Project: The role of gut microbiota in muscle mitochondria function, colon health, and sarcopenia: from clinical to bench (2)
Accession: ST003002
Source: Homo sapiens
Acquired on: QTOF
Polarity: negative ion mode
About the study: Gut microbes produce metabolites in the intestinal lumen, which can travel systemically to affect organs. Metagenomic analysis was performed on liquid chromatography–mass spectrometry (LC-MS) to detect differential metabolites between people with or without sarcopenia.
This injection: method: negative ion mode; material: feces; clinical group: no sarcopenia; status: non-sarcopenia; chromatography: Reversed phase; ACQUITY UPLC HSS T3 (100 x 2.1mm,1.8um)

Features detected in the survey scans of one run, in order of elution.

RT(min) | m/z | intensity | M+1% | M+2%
4.21 | 364.139 | 6.8e2 | - | -
4.21 | 310.093 | 6.5e2 | - | -
4.21 | 373.089 | 5.8e2 | - | -
4.21 | 361.165 | 3.7e2 | - | -
4.22 | 337.120 | 7.3e2 | - | -
4.22 | 335.105 | 3.0e2 | - | -
4.23 | 287.149 | 4.0e2 | - | -
4.24 | 612.136 | 8.0e2 | - | -
4.24 | 628.181 | 4.4e2 | - | -
4.25 | 971.555 | 1.3e3 | - | -
4.25 | 610.138 | 1.1e3 | - | -
4.25 | 543.232 | 1.0e3 | - | -
4.25 | 574.162 | 1.0e3 | - | -
4.25 | 605.223 | 9.5e2 | - | -
4.25 | 279.087 | 8.1e2 | - | -
4.25 | 567.276 | 5.3e2 | - | -
4.25 | 599.286 | 4.0e2 | - | -
4.25 | 648.111 | 3.9e2 | - | -
4.25 | 545.231 | 3.9e2 | - | -
4.26 | 307.166 | 8.9e2 | - | -
4.26 | 613.267 | 8.8e2 | 37 | -
4.26 | 173.013 | 3.1e2 | - | -
4.27 | 259.049 | 8.4e2 | - | -
4.27 | 183.064 | 6.4e2 | - | -
4.27 | 432.031 | 5.6e2 | - | -
4.27 | 199.097 | 5.3e2 | - | -
4.27 | 434.028 | 4.6e2 | - | -
4.27 | 477.962 | 4.1e2 | - | -
4.28 | 291.904 | 9.4e2 | - | -
4.28 | 351.100 | 6.1e2 | - | -
4.28 | 439.987 | 6.0e2 | - | -
4.28 | 413.090 | 4.1e2 | - | -
4.28 | 262.024 | 3.4e2 | - | -
4.29 | 289.906 | 1.1e3 | - | -
4.29 | 106.043 | 5.5e2 | - | -
4.30 | 385.168 | 5.5e2 | - | -
4.31 | 440.174 | 8.1e2 | - | -
4.31 | 319.129 | 3.7e2 | - | -
4.31 | 119.037 | 3.6e2 | - | -
4.31 | 235.025 | 8.4e2 | - | -
4.32 | 396.184 | 4.3e2 | - | -
4.32 | 113.989 | 3.5e2 | - | -
4.32 | 253.827 | 3.4e2 | - | -
4.33 | 209.949 | 1.3e3 | - | -
4.33 | 164.066 | 9.6e2 | - | -
4.33 | 120.076 | 5.8e2 | - | -
4.33 | 243.897 | 5.5e2 | - | -
4.33 | 213.113 | 4.5e2 | - | -
4.33 | 293.103 | 4.1e2 | - | -
4.33 | 263.094 | 3.3e2 | - | -
4.34 | 195.933 | 7.0e2 | - | -
4.34 | 165.913 | 3.2e2 | - | -
4.34 | 268.953 | 3.2e2 | - | -
4.35 | 201.025 | 4.1e2 | - | -
4.35 | 351.180 | 3.6e2 | - | -
4.35 | 514.892 | 3.4e2 | - | -
4.35 | 184.880 | 2.5e2 | - | -
4.36 | 307.166 | 6.5e2 | - | -
4.36 | 345.227 | 4.5e2 | - | -
4.36 | 983.990 | 3.4e2 | - | -
4.37 | 363.107 | 3.7e2 | - | -
4.37 | 194.956 | 3.7e2 | - | -
4.38 | 335.161 | 1.3e3 | - | -
4.38 | 391.969 | 1.2e3 | - | -
4.38 | 259.145 | 1.2e3 | - | -
4.38 | 328.104 | 9.6e2 | - | -
4.38 | 303.134 | 8.8e2 | - | -
4.38 | 371.137 | 5.3e2 | - | -
4.38 | 350.085 | 4.8e2 | - | -
4.38 | 377.081 | 4.0e2 | - | -
4.38 | 466.290 | 3.6e2 | - | -
4.38 | 247.097 | 3.6e2 | - | -
4.39 | 310.092 | 1.3e3 | - | -
4.39 | 163.076 | 1.2e3 | - | -
4.39 | 429.944 | 8.6e2 | - | -
4.39 | 166.866 | 5.2e2 | - | -
4.41 | 441.828 | 9.4e2 | - | -
4.41 | 232.984 | 5.5e2 | - | -
4.41 | 370.003 | 4.5e2 | - | -
4.41 | 347.243 | 4.4e2 | - | -
4.41 | 231.052 | 4.3e2 | - | -
4.41 | 277.969 | 4.3e2 | - | -
4.41 | 194.987 | 3.6e2 | - | -
4.41 | 345.154 | 3.6e2 | - | -
4.41 | 443.825 | 3.1e2 | - | -
4.41 | 311.962 | 1.1e3 | - | -
4.41 | 209.080 | 1.1e3 | - | -
4.41 | 273.170 | 1.0e3 | - | -
4.41 | 248.979 | 1.0e3 | - | -
4.41 | 323.975 | 9.8e2 | - | -
4.41 | 349.935 | 8.8e2 | - | -
4.41 | 439.831 | 8.8e2 | - | -
4.41 | 291.127 | 5.3e2 | - | -
4.41 | 287.164 | 3.2e2 | - | -
4.42 | 347.939 | 9.7e2 | - | -
4.42 | 205.014 | 8.9e2 | - | -
4.42 | 313.958 | 7.8e2 | - | -
4.42 | 496.058 | 4.2e2 | - | -
4.43 | 519.235 | 6.1e2 | - | -
4.43 | 568.236 | 5.3e2 | - | -
